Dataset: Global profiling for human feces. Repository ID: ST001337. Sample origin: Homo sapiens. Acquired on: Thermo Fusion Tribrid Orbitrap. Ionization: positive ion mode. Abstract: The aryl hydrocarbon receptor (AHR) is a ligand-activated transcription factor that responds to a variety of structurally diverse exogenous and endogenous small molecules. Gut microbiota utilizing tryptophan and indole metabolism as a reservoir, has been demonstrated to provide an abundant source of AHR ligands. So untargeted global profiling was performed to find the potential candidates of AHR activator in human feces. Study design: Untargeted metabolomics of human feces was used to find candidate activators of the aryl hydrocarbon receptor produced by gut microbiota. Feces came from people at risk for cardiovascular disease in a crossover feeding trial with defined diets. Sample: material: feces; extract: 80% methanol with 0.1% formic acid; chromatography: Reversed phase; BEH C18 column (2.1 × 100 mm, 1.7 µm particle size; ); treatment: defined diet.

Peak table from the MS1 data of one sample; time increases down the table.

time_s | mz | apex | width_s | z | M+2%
108 | 139.9824 | 7.9e4 | 7 | - | -
109 | 203.1391 | 1.1e6 | 7 | - | -
109 | 245.1497 | 9.8e5 | 7 | 1 | -
109 | 178.0864 | 8.3e5 | 7 | - | -
109 | 110.0090 | 1.2e5 | 18 | - | -
109 | 79.0182 | 1.1e5 | 13 | - | -
109 | 146.1370 | 1.1e5 | 405 | - | -
110 | 143.0705 | 9.2e5 | 12 | - | -
110 | 81.0338 | 8.4e5 | 68 | - | -
110 | 257.1133 | 6.2e5 | 8 | - | -
110 | 273.0970 | 3.1e5 | 8 | - | -
110 | 263.1027 | 2.5e5 | 10 | - | -
110 | 254.1500 | 2.0e5 | 6 | - | -
110 | 289.0919 | 1.6e5 | 16 | - | -
110 | 274.0923 | 1.5e5 | 11 | - | -
110 | 141.0912 | 9.8e4 | 8 | - | -
110 | 126.0777 | 9.3e4 | 17 | - | -
110 | 112.0872 | 8.2e4 | 20 | - | -
111 | 206.0813 | 5.0e5 | 14 | - | -
111 | 337.1395 | 1.2e5 | 7 | - | -
111 | 292.1406 | 1.1e5 | 6 | - | -
111 | 280.1294 | 1.1e5 | 5 | - | -
111 | 155.1261 | 1.1e5 | 12 | - | -
111 | 116.1072 | 9.6e4 | 8 | - | -
111 | 114.9717 | 9.2e4 | 10 | - | -
111 | 130.9666 | 8.9e4 | 5 | - | -
113 | 159.0766 | 1.1e6 | 8 | - | -
113 | 113.0712 | 4.2e5 | 14 | - | -
113 | 259.0926 | 3.3e5 | 8 | - | -
113 | 244.1293 | 3.1e5 | 7 | - | -
113 | 158.9615 | 2.9e5 | 20 | - | -
113 | 316.1505 | 1.5e5 | 7 | - | -
113 | 203.1104 | 1.5e5 | 6 | - | -
113 | 195.1221 | 1.4e5 | 8 | - | -
113 | 163.0391 | 1.3e5 | 19 | - | -
113 | 96.9612 | 1.3e5 | 39 | - | -
113 | 276.1556 | 1.2e5 | 6 | - | -
114 | 189.1235 | 7.7e5 | 6 | - | -
114 | 216.1021 | 6.3e5 | 7 | - | -
114 | 283.1290 | 3.3e5 | 9 | - | -
114 | 204.0657 | 2.7e5 | 12 | - | -
114 | 324.1291 | 2.6e5 | 7 | - | -
114 | 264.0868 | 2.4e5 | 7 | - | -
114 | 332.1817 | 2.0e5 | 7 | - | -
114 | 217.1049 | 2.0e5 | 6 | - | -
114 | 195.0766 | 1.9e5 | 10 | - | -
114 | 232.1334 | 1.2e5 | 6 | - | -
114 | 147.1211 | 1.1e5 | 7 | - | -
114 | 155.1180 | 1.0e5 | 9 | - | -
114 | 191.0816 | 9.7e4 | 17 | - | -
115 | 227.1028 | 1.1e6 | 7 | - | -
115 | 271.1290 | 5.8e5 | 7 | - | -
115 | 206.0450 | 3.2e5 | 6 | - | -
115 | 242.1137 | 3.2e5 | 7 | - | -
115 | 276.0868 | 2.9e5 | 10 | - | -
115 | 243.0977 | 2.8e5 | 10 | - | -
115 | 223.0715 | 2.8e5 | 8 | - | -
115 | 381.1659 | 2.6e5 | 7 | - | -
115 | 134.0814 | 2.1e5 | 19 | - | -
115 | 309.1059 | 1.7e5 | 8 | - | -
115 | 326.1349 | 1.6e5 | 21 | - | -
115 | 220.1182 | 1.6e5 | 9 | - | -
115 | 264.1444 | 1.5e5 | 8 | - | -
115 | 389.2026 | 1.2e5 | 16 | - | -
115 | 191.0704 | 1.0e5 | 12 | - | -
116 | 283.1403 | 6.4e5 | 6 | - | -
116 | 303.0389 | 4.6e5 | 5 | - | -
116 | 151.0967 | 4.3e5 | 6 | - | -
116 | 227.9955 | 4.2e5 | 8 | - | -
116 | 173.0790 | 4.2e5 | 7 | - | -
116 | 170.9967 | 3.6e5 | 8 | - | -
116 | 89.0600 | 2.1e5 | 6 | - | -
116 | 216.1595 | 2.0e5 | 7 | - | -
116 | 171.0878 | 1.3e5 | 16 | - | -
116 | 106.5154 | 1.2e5 | 6 | - | -
116 | 282.1450 | 1.0e5 | 6 | - | -
116 | 145.0861 | 1.0e5 | 5 | - | -
117 | 194.1177 | 1.3e6 | 8 | - | -
117 | 201.1235 | 2.7e5 | 8 | - | -
117 | 346.1610 | 2.2e5 | 16 | - | -
117 | 280.1545 | 1.9e5 | 20 | - | -
117 | 283.1654 | 1.4e5 | 22 | - | -
117 | 141.1024 | 1.3e5 | 19 | - | -
117 | 253.0708 | 1.2e5 | 17 | - | -
117 | 262.1288 | 1.1e5 | 5 | - | -
117 | 399.1765 | 9.7e4 | 7 | - | -
117 | 135.0443 | 9.0e4 | 13 | - | -
118 | 215.1392 | 1.1e6 | 9 | 1 | -
118 | 259.1290 | 8.9e5 | 7 | - | -
118 | 218.0926 | 4.7e5 | 5 | - | -
118 | 276.1444 | 3.5e5 | 10 | - | -
118 | 297.1810 | 3.0e5 | 6 | - | -
118 | 230.1500 | 2.0e5 | 8 | - | -
118 | 194.1394 | 1.9e5 | 8 | - | -
118 | 206.0847 | 1.3e5 | 6 | - | -
118 | 103.1232 | 1.1e5 | 17 | - | -
118 | 139.0504 | 1.0e5 | 13 | - | -
120 | 261.1810 | 8.1e5 | 5 | - | -
120 | 192.1021 | 7.7e5 | 14 | - | -
120 | 183.1130 | 6.8e5 | 8 | - | -
